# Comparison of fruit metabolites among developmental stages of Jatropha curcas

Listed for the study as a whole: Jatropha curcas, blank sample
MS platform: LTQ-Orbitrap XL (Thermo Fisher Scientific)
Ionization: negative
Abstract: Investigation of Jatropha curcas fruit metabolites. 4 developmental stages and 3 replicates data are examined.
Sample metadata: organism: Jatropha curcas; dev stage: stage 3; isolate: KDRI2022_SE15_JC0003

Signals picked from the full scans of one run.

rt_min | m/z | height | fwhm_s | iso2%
5.76 | 171.006 | 1.1e6 | 11 | -
5.78 | 565.047 | 2.3e6 | 17 | 5
5.81 | 230.007 | 1.3e7 | 8 | 2
5.81 | 327.984 | 3.5e6 | 7 | 2
5.84 | 186.965 | 3.8e6 | 8 | -
5.84 | 132.946 | 2.4e6 | 10 | -
5.84 | 365.940 | 1.0e6 | 7 | -
5.84 | 307.007 | 8.3e5 | 10 | -
5.86 | 243.038 | 3.0e6 | 8 | 25
5.86 | 145.062 | 2.7e6 | 7 | -
5.86 | 181.038 | 2.0e6 | 7 | -
5.89 | 191.020 | 1.6e6 | 10 | -
5.92 | 277.033 | 1.4e7 | 8 | 2
5.92 | 312.093 | 3.0e6 | 12 | -
5.92 | 209.030 | 2.3e6 | 12 | -
5.92 | 457.096 | 1.3e6 | 8 | -
5.92 | 146.046 | 9.9e5 | 7 | -
5.92 | 389.093 | 8.2e5 | 7 | -
5.95 | 215.033 | 7.8e7 | 10 | 32
5.95 | 179.056 | 3.8e6 | 5 | -
5.95 | 291.048 | 1.9e6 | 8 | -
5.95 | 325.125 | 1.6e6 | 7 | -
5.95 | 355.088 | 1.5e6 | 7 | -
5.95 | 178.983 | 1.3e6 | 7 | -
5.95 | 354.109 | 1.1e6 | 7 | -
5.97 | 395.096 | 4.8e6 | 8 | 31
5.97 | 326.109 | 3.9e6 | 10 | 1
5.97 | 195.051 | 2.9e6 | 5 | -
5.97 | 238.093 | 8.6e5 | 8 | -
6.00 | 146.046 | 6.9e6 | 8 | -
6.03 | 269.051 | 6.2e7 | 19 | -
6.06 | 195.051 | 6.1e6 | 11 | 1
6.06 | 165.040 | 2.7e6 | 7 | -
6.08 | 405.124 | 4.0e6 | 13 | 2
6.08 | 101.024 | 3.6e6 | 13 | -
6.11 | 161.045 | 5.0e6 | 10 | -
6.11 | 180.059 | 4.5e6 | 13 | -
6.11 | 375.114 | 8.8e5 | 15 | -
6.14 | 119.035 | 2.3e6 | 24 | -
6.14 | 461.151 | 1.8e6 | 8 | -
6.14 | 505.140 | 8.5e5 | 10 | -
6.16 | 179.056 | 6.2e7 | 13 | 1
6.16 | 131.035 | 1.1e6 | 10 | -
6.19 | 225.061 | 1.2e8 | 23 | 2
6.19 | 161.046 | 6.2e6 | 13 | 1
6.19 | 359.119 | 3.2e6 | 11 | 2
6.19 | 113.025 | 2.6e6 | 11 | -
6.19 | 202.072 | 8.2e5 | 6 | -
6.22 | 179.056 | 6.9e7 | 11 | 1
6.22 | 417.125 | 7.3e6 | 11 | 1
6.22 | 237.061 | 5.6e6 | 13 | 1
6.22 | 399.025 | 4.4e6 | 14 | 60
6.22 | 143.035 | 3.1e6 | 14 | -
6.22 | 149.046 | 1.0e6 | 18 | -
6.22 | 135.030 | 9.3e5 | 5 | -
6.24 | 165.040 | 1.7e7 | 8 | 1
6.24 | 345.104 | 9.2e6 | 10 | 1
6.27 | 382.135 | 8.8e6 | 8 | 1
6.27 | 202.072 | 7.1e6 | 6 | -
6.27 | 528.165 | 6.3e6 | 13 | 3
6.27 | 242.052 | 1.1e6 | 10 | -
6.30 | 223.046 | 5.4e6 | 8 | -
6.32 | 544.188 | 3.4e6 | 8 | 3
6.32 | 439.085 | 1.8e6 | 11 | -
6.32 | 579.177 | 1.3e6 | 10 | 6
6.35 | 135.030 | 3.0e7 | 11 | 1
6.35 | 315.093 | 2.3e7 | 8 | 2
6.35 | 690.218 | 2.1e6 | 8 | 4
6.35 | 781.201 | 8.8e5 | 9 | 8
6.38 | 135.030 | 3.1e7 | 13 | 1
6.38 | 377.085 | 3.6e6 | 20 | 26
6.38 | 271.067 | 2.0e6 | 6 | -
6.38 | 507.156 | 8.7e5 | 11 | -
6.40 | 477.145 | 3.9e7 | 11 | 3
6.40 | 819.261 | 5.3e6 | 6 | 7
6.40 | 719.201 | 2.4e6 | 20 | 26
6.40 | 1070.337 | 1.0e6 | 16 | -
6.43 | 1241.896 | 8.6e5 | 16 | -
6.48 | 387.114 | 4.9e7 | 15 | 2
6.48 | 431.104 | 9.0e6 | 27 | -
6.51 | 729.229 | 4.8e7 | 12 | 7
6.51 | 341.109 | 1.1e7 | 15 | 2
6.51 | 683.224 | 9.2e6 | 12 | 5
6.51 | 1025.340 | 3.8e6 | 12 | 10
6.51 | 1071.345 | 3.4e6 | 12 | 14
6.51 | 561.078 | 1.9e6 | 13 | 54
6.51 | 1367.456 | 1.3e6 | 12 | 20
6.54 | 1241.394 | 8.4e5 | 16 | 18
6.54 | 1070.838 | 8.2e5 | 16 | -
6.57 | 773.219 | 1.5e6 | 10 | 7
6.62 | 191.056 | 3.3e7 | 5 | -
6.62 | 875.288 | 5.9e6 | 8 | 7
6.62 | 768.137 | 1.6e6 | 11 | 6
6.62 | 359.119 | 1.2e6 | 6 | -
6.65 | 533.171 | 4.3e7 | 11 | 4
6.65 | 505.177 | 4.7e6 | 8 | 2
6.65 | 281.051 | 4.1e6 | 14 | 1
6.65 | 426.021 | 2.5e6 | 23 | -
6.67 | 695.224 | 3.6e6 | 8 | 6
6.67 | 1037.340 | 9.9e5 | 8 | 14
